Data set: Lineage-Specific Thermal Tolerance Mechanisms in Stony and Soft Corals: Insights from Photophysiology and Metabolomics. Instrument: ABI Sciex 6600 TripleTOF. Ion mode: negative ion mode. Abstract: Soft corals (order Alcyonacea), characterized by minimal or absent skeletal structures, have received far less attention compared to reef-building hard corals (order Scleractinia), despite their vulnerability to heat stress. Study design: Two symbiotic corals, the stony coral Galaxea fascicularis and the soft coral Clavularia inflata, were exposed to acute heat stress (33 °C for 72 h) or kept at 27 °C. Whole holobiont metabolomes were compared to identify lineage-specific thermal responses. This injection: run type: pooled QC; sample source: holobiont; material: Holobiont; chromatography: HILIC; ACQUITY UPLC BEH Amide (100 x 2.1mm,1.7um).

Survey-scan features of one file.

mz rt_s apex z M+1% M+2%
89.014 6 9.1e6 - - -
121.004 8 3.2e6 - - -
89.014 9 7.9e6 - - -
103.015 10 1.2e7 - - -
85.008 10 7.7e5 - - -
128.968 11 8.5e6 - - -
90.010 12 1.2e7 - - -
89.014 15 8.2e6 - - -
114.010 15 1.8e6 - - -
93.009 15 1.2e7 - - -
106.041 15 1.1e7 - - -
108.020 15 6.6e6 1 4 -
103.015 16 1.3e7 - - -
82.030 16 2.9e6 - - -
91.030 17 1.2e7 - - -
121.004 17 3.0e6 - - -
117.929 17 2.6e6 - - -
713.529 19 1.6e7 1 56 -
396.142 19 1.6e7 - - -
424.087 19 1.5e7 - - -
512.013 19 1.5e7 - - -
712.529 19 1.5e7 - - -
456.040 19 1.5e7 - - -
425.082 19 1.3e7 - - -
709.323 19 1.1e7 - - -
410.158 19 9.9e6 - - -
337.983 19 9.9e6 - - -
418.062 19 9.1e6 - - -
344.339 19 8.8e6 - - -
418.078 19 7.3e6 - - -
419.062 19 7.0e6 - - -
528.051 19 6.4e6 - - -
843.150 20 1.6e7 - - -
805.164 20 1.5e7 - - -
750.834 20 1.5e7 - - -
839.142 20 1.5e7 - - -
746.839 20 1.4e7 - - -
799.170 20 1.3e7 - - -
837.143 20 1.3e7 1 29 -
519.001 20 1.1e7 - - -
305.026 20 9.9e6 - - -
710.532 20 9.6e6 - - -
448.056 20 9.1e6 - - -
337.678 20 8.8e6 - - -
454.074 20 8.6e6 - - -
449.054 20 8.5e6 - - -
341.663 20 8.2e6 - - -
118.919 20 7.8e6 - - -
322.369 20 7.7e6 - - -
542.969 20 7.6e6 - - -
701.218 20 7.5e6 - - -
752.833 20 7.4e6 - - -
835.146 20 7.2e6 - - -
841.139 20 6.9e6 - - -
460.994 20 6.9e6 - - -
415.128 20 6.3e6 - - -
310.372 20 6.1e6 - - -
430.068 20 6.0e6 - - -
450.054 20 5.4e6 - - -
338.981 20 5.1e6 - - -
296.087 20 4.0e6 - - -
470.038 20 3.9e6 - - -
426.094 20 1.3e7 - - -
459.995 20 1.3e7 - - -
761.192 20 1.2e7 - - -
332.063 20 1.2e7 - - -
356.647 20 1.1e7 3 75 -
330.338 20 9.6e6 - - -
703.214 20 8.1e6 - - -
284.067 20 7.3e6 - - -
318.350 20 6.7e6 - - -
379.115 21 1.6e7 - - -
692.258 21 1.4e7 - - -
494.142 21 1.4e7 - - -
248.109 21 8.9e6 - - -
246.052 21 8.2e6 - - -
335.089 21 7.4e6 - - -
334.977 21 5.4e6 - - -
79.957 21 4.9e6 - - -
452.120 22 1.5e7 - - -
218.057 22 1.3e7 - - -
306.062 22 1.2e7 - - -
249.117 22 1.2e7 - - -
128.968 22 1.1e7 - - -
155.035 22 1.1e7 - - -
458.997 22 1.0e7 - - -
489.278 22 9.8e6 - - -
205.026 22 8.0e6 - - -
402.131 22 7.7e6 - - -
109.004 22 6.8e6 - - -
383.100 22 6.5e6 - - -
286.181 22 5.5e6 - - -
457.998 22 4.3e6 - - -
486.250 22 1.5e7 - - -
167.035 22 1.5e7 - - -
262.026 22 1.5e7 - - -
202.019 22 1.5e7 - - -
390.131 22 1.3e7 - - -
475.010 22 1.3e7 - - -
716.244 22 1.2e7 - - -
